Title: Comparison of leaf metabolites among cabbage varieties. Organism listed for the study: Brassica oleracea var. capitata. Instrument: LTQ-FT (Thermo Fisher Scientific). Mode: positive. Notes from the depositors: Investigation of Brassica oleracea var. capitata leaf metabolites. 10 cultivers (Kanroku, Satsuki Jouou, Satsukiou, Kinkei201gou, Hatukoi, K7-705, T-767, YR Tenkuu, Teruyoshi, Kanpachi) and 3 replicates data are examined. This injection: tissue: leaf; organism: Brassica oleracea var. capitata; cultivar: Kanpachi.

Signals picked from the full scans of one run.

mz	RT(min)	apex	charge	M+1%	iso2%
427.029	10.31	1.1e4	-	-	-
801.306	10.31	9.3e3	-	-	-
308.000	10.34	1.3e4	-	-	-
610.305	10.34	5.0e3	-	-	-
810.954	10.34	4.5e3	-	-	-
391.284	10.40	9.7e3	-	-	-
281.008	10.40	8.0e3	-	-	-
610.295	10.40	7.3e3	-	-	-
612.289	10.43	5.7e3	-	-	-
609.233	10.43	5.5e3	-	-	-
210.061	10.46	4.0e4	-	-	-
540.612	10.46	3.4e4	-	-	-
381.035	10.46	1.7e4	-	-	-
551.351	10.51	1.7e4	-	-	-
818.913	10.51	1.1e4	-	-	-
224.185	10.51	1.0e4	-	-	-
469.353	10.58	3.0e4	-	-	-
198.185	10.58	1.0e4	-	-	-
235.182	10.67	2.2e4	-	-	-
378.039	10.70	2.4e4	-	-	-
1120.727	10.70	2.3e4	-	-	-
171.076	10.70	1.5e4	-	-	-
818.396	10.70	4.4e3	-	-	-
236.184	10.74	3.2e4	-	-	-
223.536	10.74	6.2e3	-	-	-
332.134	10.77	3.7e4	-	-	-
381.035	10.77	1.5e4	-	-	-
1124.680	10.77	1.1e4	-	-	-
753.065	10.77	4.9e3	-	-	-
640.286	10.77	4.5e3	-	-	-
259.091	10.80	2.3e4	-	-	-
224.185	10.80	1.2e4	-	-	-
198.185	10.80	8.1e3	-	-	-
607.263	10.80	5.7e3	-	-	-
249.206	10.85	1.9e4	-	-	-
259.088	10.85	1.6e4	-	-	-
610.274	10.89	1.6e4	-	-	-
171.074	10.89	1.2e4	-	-	-
1104.705	10.89	8.4e3	-	-	-
1146.752	10.92	1.5e4	-	-	-
195.088	10.92	1.0e4	-	-	-
551.351	10.99	1.8e4	-	-	-
811.877	10.99	6.1e3	-	-	-
1147.755	11.03	1.2e4	-	-	-
611.263	11.03	5.6e3	-	-	-
224.185	11.08	8.1e3	-	-	-
541.281	11.11	1.5e4	-	-	-
391.284	11.15	1.1e4	-	-	-
610.295	11.15	8.2e3	-	-	-
308.269	11.15	6.7e3	-	-	-
469.353	11.18	3.5e4	1	44	-
249.206	11.18	1.5e4	-	-	-
198.185	11.18	1.1e4	-	-	-
268.061	11.18	8.1e3	-	-	-
307.081	11.22	1.2e4	2	57	-
307.077	11.22	8.1e3	-	-	-
207.159	11.22	4.5e3	-	-	-
307.083	11.25	4.5e4	-	-	-
613.158	11.25	2.1e4	-	-	-
182.081	11.25	7.6e3	-	-	-
224.012	11.31	7.0e3	-	-	-
274.006	11.31	6.6e3	-	-	-
224.185	11.34	1.4e4	-	-	-
236.184	11.38	3.0e4	-	-	-
171.076	11.41	9.7e3	-	-	-
223.536	11.44	6.6e3	-	-	-
469.347	11.44	6.4e3	-	-	-
266.232	11.48	3.3e4	-	-	-
249.206	11.48	1.8e4	-	-	-
182.081	11.48	1.1e4	-	-	-
268.061	11.48	9.1e3	-	-	-
376.046	11.48	8.2e3	-	-	-
380.037	11.48	7.8e3	-	-	-
1101.737	11.48	4.6e3	-	-	-
540.946	11.53	2.6e4	-	-	-
236.184	11.53	2.4e4	-	-	-
195.087	11.53	9.0e3	-	-	-
607.265	11.53	5.6e3	-	-	-
812.420	11.57	7.4e3	-	-	-
551.852	11.60	1.2e4	-	-	-
391.284	11.60	1.2e4	-	-	-
1140.652	11.60	6.4e3	-	-	-
313.120	11.67	1.2e4	-	-	-
223.108	11.67	1.2e4	-	-	-
149.074	11.71	2.8e4	-	-	-
782.255	11.71	1.6e4	-	-	-
309.997	11.71	8.0e3	-	-	-
753.064	11.76	1.6e4	-	-	-
173.129	11.76	1.1e4	-	-	-
224.185	11.76	9.6e3	-	-	-
182.081	11.79	1.3e4	-	-	-
308.000	11.79	1.2e4	-	-	-
376.116	11.79	9.7e3	-	-	-
1139.650	11.79	9.4e3	-	-	-
263.088	11.82	4.2e4	-	-	-
324.207	11.82	9.7e3	-	-	-
379.030	11.82	8.6e3	-	-	-
380.041	11.82	6.4e3	-	-	-
1123.675	11.85	1.8e4	-	-	-
173.074	11.85	1.8e4	-	-	-
149.072	11.85	1.1e4	-	-	-
149.074	11.92	4.8e4	-	-	-
177.105	11.92	1.3e4	-	-	-
381.035	12.03	1.7e4	-	-	-
380.300	12.06	3.0e4	-	-	-
1495.755	12.11	4.0e4	-	-	-
811.401	12.11	3.4e4	-	-	-
338.253	12.11	2.3e4	-	-	-
612.207	12.11	2.3e4	-	-	-
1232.789	12.14	4.6e4	-	-	-
818.411	12.16	2.2e4	-	-	-
379.038	12.23	4.9e4	-	-	-
265.084	12.23	3.6e4	-	-	-
379.031	12.23	1.0e4	-	-	-
177.105	12.25	2.2e4	-	-	-
1123.677	12.25	2.1e4	-	-	-
263.090	12.28	2.6e4	-	-	-
811.376	12.28	2.1e4	-	-	-
379.038	12.31	4.4e4	-	-	-
236.184	12.31	3.8e4	-	-	-
664.228	12.31	3.7e4	-	-	-
1118.643	12.31	1.2e4	-	-	-
610.273	12.34	1.6e4	-	-	-
224.185	12.37	1.1e4	-	-	-
381.035	12.40	1.4e4	-	-	-
378.039	12.45	2.2e4	-	-	-
132.101	12.48	1.4e4	-	-	-
173.129	12.53	4.7e4	-	-	-
380.300	12.53	3.1e4	-	-	-
1232.789	12.53	2.7e4	1	102	-
377.032	12.53	1.4e4	-	-	-
610.210	12.56	1.5e4	-	-	-
1119.645	12.56	1.3e4	-	-	-
1101.619	12.59	1.2e4	-	-	-
469.353	12.62	3.9e4	-	-	-
266.232	12.62	3.1e4	-	-	-
268.061	12.67	1.2e4	-	-	-
612.208	12.71	2.7e4	-	-	-
224.185	12.71	1.1e4	-	-	-
266.227	12.71	5.5e3	-	-	-
811.877	12.78	7.8e3	-	-	-
612.289	12.78	7.3e3	-	-	-
381.035	12.81	1.8e4	-	-	-
249.206	12.81	1.5e4	-	-	-
198.185	12.81	1.0e4	-	-	-
324.207	12.81	9.4e3	-	-	-
223.534	12.81	8.4e3	-	-	-
206.101	12.81	6.1e3	-	-	-
323.062	12.84	4.5e4	-	-	-
1139.650	12.87	1.5e4	-	-	-
379.038	12.92	4.2e4	-	-	-
470.356	12.92	2.2e4	-	-	-
224.185	12.95	1.5e4	-	-	-
382.028	12.95	1.3e4	-	-	-
391.284	12.95	1.1e4	-	-	-
541.280	12.95	1.0e4	-	-	-
223.537	12.95	7.3e3	-	-	-
781.222	12.98	1.2e4	-	-	-
798.271	12.98	1.0e4	-	-	-
611.214	12.98	4.0e3	-	-	-
491.039	13.02	3.4e4	-	-	-
268.061	13.02	1.5e4	-	-	-
308.269	13.02	1.1e4	-	-	-
266.232	13.05	3.2e4	-	-	-
274.006	13.05	1.1e4	-	-	-
610.295	13.05	9.8e3	-	-	-
224.012	13.05	8.7e3	-	-	-
810.452	13.05	6.9e3	-	-	-
143.118	13.05	6.7e3	-	-	-
540.594	13.05	5.9e3	-	-	-
811.440	13.05	5.8e3	-	-	-
812.419	13.09	1.3e4	-	-	-
540.604	13.09	1.0e4	-	-	-
469.353	13.14	4.8e4	-	-	-
309.997	13.14	8.4e3	-	-	-
236.184	13.20	2.9e4	-	-	-
249.207	13.20	1.7e4	-	-	-
381.035	13.20	1.6e4	-	-	-
294.264	13.20	1.1e4	-	-	-
224.185	13.20	1.0e4	-	-	-
308.000	13.24	1.0e4	-	-	-
236.187	13.24	4.3e3	-	-	-
235.172	13.27	3.2e3	-	-	-
274.006	13.30	1.4e4	-	-	-
249.206	13.36	1.5e4	-	-	-
551.853	13.36	1.4e4	-	-	-
308.269	13.36	9.0e3	-	-	-
274.006	13.39	9.9e3	-	-	-
469.347	13.43	9.5e3	-	-	-
540.938	13.43	9.4e3	-	-	-
207.159	13.43	8.2e3	-	-	-
222.037	13.46	5.2e3	-	-	-
489.145	13.49	4.0e3	-	-	-
325.138	13.52	4.5e4	-	-	-
268.061	13.52	1.3e4	-	-	-
506.186	13.57	2.6e4	-	-	-
471.149	13.57	2.3e4	-	-	-
391.284	13.61	1.1e4	-	-	-
495.113	13.61	9.2e3	-	-	-
493.116	13.61	7.5e3	-	-	-
380.039	13.61	7.2e3	-	-	-
1148.760	13.61	6.8e3	-	-	-
541.281	13.67	1.4e4	-	-	-
309.997	13.67	7.8e3	-	-	-
199.029	13.67	6.1e3	-	-	-
360.132	13.71	2.9e4	-	-	-
818.913	13.71	1.3e4	-	-	-
223.534	13.71	6.5e3	-	-	-
1104.705	13.71	6.0e3	-	-	-
469.362	13.71	5.5e3	-	-	-
540.946	13.74	3.8e4	-	-	-
325.132	13.74	2.4e4	-	-	-
224.185	13.79	1.7e4	-	-	-
381.035	13.79	1.6e4	-	-	-
610.305	13.79	6.7e3	-	-	-
610.274	13.83	1.5e4	-	-	-
379.029	13.83	8.8e3	-	-	-
1146.752	13.86	1.8e4	-	-	-
324.207	13.86	1.3e4	-	-	-
1141.656	13.86	5.5e3	-	-	-
382.029	13.89	1.4e4	-	-	-
376.046	13.89	1.2e4	-	-	-
308.000	13.89	1.0e4	-	-	-
1121.731	13.89	8.0e3	-	-	-
818.412	13.93	1.8e4	-	-	-
381.035	13.96	2.1e4	-	-	-
236.180	13.96	7.1e3	-	-	-
1147.756	14.01	1.4e4	-	-	-
1125.684	14.01	1.0e4	-	-	-
266.228	14.01	8.6e3	-	-	-
236.184	14.04	4.2e4	-	-	-
819.415	14.04	6.6e3	-	-	-
249.206	14.07	2.0e4	-	-	-
834.407	14.07	7.2e3	-	-	-
469.339	14.07	6.1e3	-	-	-
811.440	14.07	5.9e3	-	-	-
379.044	14.07	4.9e3	-	-	-
1101.766	14.07	4.5e3	-	-	-
268.061	14.10	9.6e3	-	-	-
324.206	14.10	9.0e3	-	-	-
810.954	14.10	7.6e3	-	-	-
379.038	14.14	4.8e4	-	-	-
236.184	14.14	4.1e4	-	-	-
266.232	14.14	3.9e4	-	-	-
267.097	14.14	2.5e4	-	-	-
413.199	14.14	2.5e4	-	-	-
412.185	14.14	1.7e4	-	-	-
519.170	14.14	1.3e4	-	-	-
294.264	14.14	1.3e4	-	-	-
320.133	14.17	1.4e4	-	-	-
1118.646	14.17	1.1e4	-	-	-
610.295	14.17	1.0e4	-	-	-
489.145	14.20	1.5e4	-	-	-
308.000	14.20	1.1e4	-	-	-
540.589	14.20	5.1e3	-	-	-
249.206	14.25	1.7e4	-	-	-
541.280	14.28	1.2e4	-	-	-
198.185	14.28	1.1e4	-	-	-
1121.730	14.28	7.2e3	-	-	-
579.270	14.28	4.9e3	-	-	-
337.160	14.32	2.3e4	-	-	-
522.181	14.35	2.4e4	-	-	-
393.099	14.35	1.3e4	-	-	-
382.029	14.41	1.5e4	-	-	-
380.235	14.41	1.2e4	-	-	-
428.186	14.44	2.0e4	-	-	-
506.170	14.44	1.3e4	-	-	-
607.265	14.44	7.0e3	-	-	-
266.232	14.49	3.4e4	-	-	-
641.269	14.49	1.3e4	-	-	-
146.063	14.49	1.1e4	-	-	-
294.264	14.49	1.0e4	-	-	-
163.090	14.52	3.7e4	-	-	-
249.206	14.52	1.9e4	-	-	-
191.121	14.55	2.7e4	-	-	-
811.902	14.55	6.1e3	-	-	-
163.090	14.58	4.0e4	-	-	-
207.109	14.58	2.8e4	-	-	-
146.063	14.58	2.0e4	-	-	-
1140.655	14.58	1.1e4	-	-	-
630.141	14.61	1.9e4	-	-	-
311.136	14.65	4.8e4	-	-	-
1495.765	14.65	2.3e4	-	-	-
1102.621	14.65	8.5e3	-	-	-
1266.772	14.68	3.8e4	1	89	-
414.285	14.68	2.2e4	-	-	-
726.359	14.68	2.2e4	-	-	-
810.957	14.68	7.3e3	-	-	-
379.038	14.71	4.2e4	1	23	-
677.073	14.74	1.6e4	-	-	-
391.284	14.74	1.2e4	-	-	-
1118.768	14.74	7.5e3	-	-	-
339.048	14.76	3.8e4	-	-	-
519.170	14.76	3.0e4	-	-	-
224.185	14.79	1.8e4	-	-	-
541.280	14.79	1.0e4	-	-	-
198.185	14.79	1.0e4	-	-	-
443.209	14.82	2.0e4	-	-	-
482.089	14.86	3.3e4	-	-	-
385.106	14.86	2.1e4	-	-	-
429.132	14.90	2.3e4	-	-	-
1119.647	14.90	9.9e3	-	-	-
324.207	14.90	9.8e3	-	-	-
274.006	14.96	7.4e3	-	-	-
811.877	14.99	4.6e3	-	-	-
294.263	15.02	1.3e4	-	-	-
236.184	15.05	4.6e4	-	-	-
220.117	15.05	2.8e4	-	-	-
198.185	15.05	1.3e4	-	-	-
610.274	15.10	1.8e4	-	-	-
1495.756	15.10	1.3e4	-	-	-
220.115	15.10	9.6e3	-	-	-
143.118	15.10	7.0e3	-	-	-
469.339	15.10	5.1e3	-	-	-
381.035	15.13	2.0e4	-	-	-
308.000	15.13	1.0e4	-	-	-
294.263	15.13	9.2e3	-	-	-
378.039	15.16	3.5e4	-	-	-
376.042	15.16	3.0e4	-	-	-
811.440	15.16	4.9e3	-	-	-
412.196	15.22	3.7e4	-	-	-
354.070	15.22	2.2e4	-	-	-
318.154	15.22	1.7e4	-	-	-
746.233	15.22	1.3e4	-	-	-
266.228	15.22	6.6e3	-	-	-
609.236	15.22	6.1e3	-	-	-
308.000	15.25	1.4e4	-	-	-
224.185	15.25	1.3e4	-	-	-
493.116	15.25	9.7e3	-	-	-
379.029	15.25	9.2e3	-	-	-
610.305	15.25	8.5e3	-	-	-
223.534	15.25	7.6e3	-	-	-
235.183	15.28	3.3e4	-	-	-
811.878	15.28	5.9e3	-	-	-
1118.764	15.28	5.8e3	-	-	-
506.186	15.33	2.1e4	-	-	-
379.039	15.36	4.8e4	-	-	-
195.088	15.36	1.1e4	-	-	-
503.187	15.40	1.9e4	-	-	-
249.206	15.40	1.8e4	-	-	-
382.029	15.40	1.6e4	-	-	-
541.281	15.40	1.6e4	-	-	-
391.283	15.40	8.7e3	-	-	-
381.035	15.43	2.4e4	-	-	-
143.118	15.43	8.4e3	-	-	-
224.185	15.49	1.6e4	-	-	-
309.997	15.49	1.3e4	-	-	-
267.236	15.49	9.0e3	-	-	-
810.333	15.49	5.4e3	-	-	-
609.234	15.49	5.2e3	-	-	-
607.265	15.53	8.8e3	-	-	-
198.185	15.58	1.3e4	-	-	-
391.284	15.58	8.9e3	-	-	-
612.289	15.61	7.2e3	-	-	-
610.305	15.61	6.2e3	-	-	-
1125.684	15.64	5.8e3	-	-	-
469.353	15.67	4.5e4	1	46	-
442.207	15.67	1.7e4	-	-	-
516.243	15.67	1.3e4	-	-	-
294.264	15.67	1.1e4	-	-	-
224.185	15.70	1.6e4	-	-	-
195.087	15.70	1.2e4	-	-	-
274.006	15.70	7.1e3	-	-	-
142.097	15.70	6.4e3	-	-	-
381.035	15.74	2.3e4	-	-	-
610.295	15.77	1.0e4	-	-	-
818.396	15.77	6.4e3	-	-	-
324.207	15.82	8.9e3	-	-	-
198.185	15.85	1.3e4	-	-	-
540.592	15.85	5.6e3	-	-	-
579.268	15.85	5.5e3	-	-	-
819.417	15.88	6.9e3	-	-	-
382.029	15.91	2.0e4	-	-	-
284.207	15.95	3.0e4	-	-	-
551.351	15.95	2.2e4	-	-	-
1146.752	15.95	2.2e4	1	79	-
256.174	15.95	1.8e4	-	-	-
376.042	15.98	3.2e4	-	-	-
811.878	15.98	7.6e3	-	-	-
611.263	15.98	6.9e3	-	-	-
818.370	15.98	5.1e3	-	-	-
380.022	16.06	1.6e4	-	-	-
249.206	16.06	1.6e4	-	-	-
199.029	16.06	9.7e3	-	-	-
1101.734	16.06	8.7e3	-	-	-
1104.706	16.06	7.8e3	-	-	-
378.039	16.09	3.5e4	-	-	-
1495.764	16.09	1.2e4	-	-	-
810.453	16.09	8.9e3	-	-	-
236.179	16.09	7.3e3	-	-	-
1148.759	16.13	7.6e3	-	-	-
382.029	16.16	1.6e4	-	-	-
1121.731	16.16	1.0e4	-	-	-
532.159	16.16	9.7e3	-	-	-
540.612	16.19	4.7e4	-	-	-
381.035	16.19	2.4e4	-	-	-
391.284	16.22	1.2e4	-	-	-
324.206	16.22	8.6e3	-	-	-
195.087	16.22	7.5e3	-	-	-
377.046	16.22	5.7e3	-	-	-
